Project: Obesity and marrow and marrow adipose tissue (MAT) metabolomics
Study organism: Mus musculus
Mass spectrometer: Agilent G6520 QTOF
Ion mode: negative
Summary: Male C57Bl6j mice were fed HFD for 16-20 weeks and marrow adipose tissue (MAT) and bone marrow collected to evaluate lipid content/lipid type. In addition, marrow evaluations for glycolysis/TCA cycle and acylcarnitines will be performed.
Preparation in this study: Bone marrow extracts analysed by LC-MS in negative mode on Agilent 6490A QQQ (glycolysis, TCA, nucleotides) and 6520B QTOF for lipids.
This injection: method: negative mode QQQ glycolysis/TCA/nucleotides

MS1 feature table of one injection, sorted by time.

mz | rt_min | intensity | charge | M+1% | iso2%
248.976 | 25.43 | 4.8e3 | - | - | -
336.903 | 25.43 | 3.2e3 | - | - | -
208.938 | 25.44 | 6.5e3 | - | - | -
154.950 | 25.44 | 3.8e3 | - | - | -
210.935 | 25.44 | 2.9e3 | - | - | -
258.925 | 25.44 | 2.4e3 | - | - | -
59.016 | 25.46 | 4.0e3 | - | - | -
173.960 | 25.46 | 1.5e3 | - | - | -
210.935 | 25.54 | 2.9e3 | - | - | -
312.911 | 25.54 | 1.9e3 | - | - | -
208.938 | 25.56 | 6.4e3 | - | - | -
258.926 | 25.56 | 3.3e3 | 1 | 16 | -
154.950 | 25.58 | 4.3e3 | - | - | -
336.903 | 25.58 | 3.3e3 | - | - | -
233.928 | 25.58 | 2.4e3 | - | - | -
310.907 | 25.58 | 2.2e3 | - | - | -
283.269 | 25.63 | 3.0e3 | 1 | 19 | -
255.237 | 25.63 | 2.6e3 | - | - | -
59.016 | 25.79 | 3.5e3 | - | - | -
292.897 | 25.91 | 2.4e3 | - | - | -
258.925 | 25.92 | 3.2e3 | - | - | -
210.935 | 25.92 | 3.1e3 | - | - | -
292.894 | 25.92 | 2.4e3 | 1 | 21 | 24
312.911 | 25.92 | 2.3e3 | - | - | -
208.938 | 25.94 | 6.7e3 | - | - | -
248.976 | 25.94 | 4.6e3 | - | - | -
336.903 | 25.94 | 4.1e3 | - | - | -
310.906 | 25.94 | 2.6e3 | - | - | -
364.895 | 25.94 | 2.5e3 | - | - | -
396.870 | 25.94 | 2.0e3 | - | - | -
247.044 | 25.94 | 1.6e3 | - | - | -
175.046 | 25.96 | 3.4e3 | 1 | 18 | -
234.927 | 25.96 | 2.2e3 | - | - | -
207.073 | 25.97 | 1.8e3 | - | - | -
255.237 | 26.01 | 2.2e3 | - | - | -
59.016 | 26.27 | 2.3e3 | - | - | -
248.977 | 26.29 | 5.0e3 | - | - | -
364.895 | 26.29 | 2.4e3 | - | - | -
396.871 | 26.29 | 1.9e3 | - | - | -
208.938 | 26.31 | 6.8e3 | - | - | -
154.950 | 26.31 | 4.2e3 | 1 | 10 | 14
258.925 | 26.31 | 2.9e3 | - | - | -
292.896 | 26.31 | 2.4e3 | - | - | -
233.928 | 26.31 | 2.2e3 | - | - | -
208.938 | 26.42 | 6.4e3 | - | - | -
248.976 | 26.42 | 5.2e3 | - | - | -
288.914 | 26.42 | 4.3e3 | - | - | -
336.903 | 26.42 | 3.9e3 | 1 | 26 | -
396.871 | 26.42 | 2.0e3 | 1 | 36 | -
312.911 | 26.42 | 1.8e3 | - | - | -
191.023 | 26.42 | 1.8e3 | - | - | -
366.892 | 26.42 | 1.6e3 | - | - | -
59.016 | 26.51 | 2.1e3 | - | - | -
364.894 | 26.52 | 2.4e3 | - | - | -
247.045 | 26.52 | 1.6e3 | - | - | -
248.976 | 26.54 | 5.0e3 | - | - | -
336.903 | 26.54 | 3.3e3 | - | - | -
258.925 | 26.54 | 2.7e3 | - | - | -
208.938 | 26.56 | 6.7e3 | - | - | -
154.950 | 26.56 | 4.0e3 | - | - | -
210.935 | 26.56 | 3.2e3 | - | - | -
310.907 | 26.56 | 2.5e3 | - | - | -
233.928 | 26.56 | 2.3e3 | - | - | -
283.268 | 26.59 | 4.5e3 | 1 | 22 | -
255.237 | 26.59 | 3.8e3 | - | - | -
59.015 | 26.67 | 5.3e3 | - | - | -
336.902 | 26.67 | 1.9e3 | - | - | -
248.976 | 26.72 | 4.6e3 | - | - | -
255.236 | 26.80 | 3.7e3 | - | - | -
59.015 | 27.22 | 3.3e3 | - | - | -
59.016 | 27.57 | 4.1e3 | - | - | -
489.283 | 28.01 | 2.1e3 | 1 | 28 | -
59.015 | 28.11 | 3.4e3 | - | - | -
461.274 | 28.61 | 2.8e3 | - | - | -
487.288 | 28.64 | 3.7e3 | - | - | -
249.037 | 28.69 | 2.2e3 | - | - | -
345.093 | 28.69 | 1.6e3 | - | - | -
292.895 | 29.19 | 2.0e3 | - | - | -
336.902 | 29.37 | 2.1e3 | - | - | -
233.927 | 29.41 | 2.3e3 | - | - | -
287.915 | 29.44 | 1.6e3 | - | - | -
364.893 | 29.49 | 2.0e3 | - | - | -
345.094 | 29.52 | 1.9e3 | - | - | -
312.911 | 29.56 | 1.7e3 | - | - | -
256.240 | 29.56 | 1.7e3 | - | - | -
249.035 | 29.64 | 3.2e3 | - | - | -
258.924 | 29.72 | 2.4e3 | - | - | -
279.236 | 30.14 | 2.0e3 | 1 | 23 | -
234.927 | 30.57 | 2.2e3 | - | - | -
461.274 | 30.73 | 1.6e3 | - | - | -
274.055 | 31.00 | 1.8e3 | - | - | -
92.929 | 34.41 | 2.2e3 | - | - | -
170.835 | 34.43 | 5.1e3 | - | - | -
172.833 | 34.43 | 4.3e3 | - | - | -
168.838 | 34.43 | 3.4e3 | - | - | -
174.830 | 34.43 | 2.5e3 | - | - | -
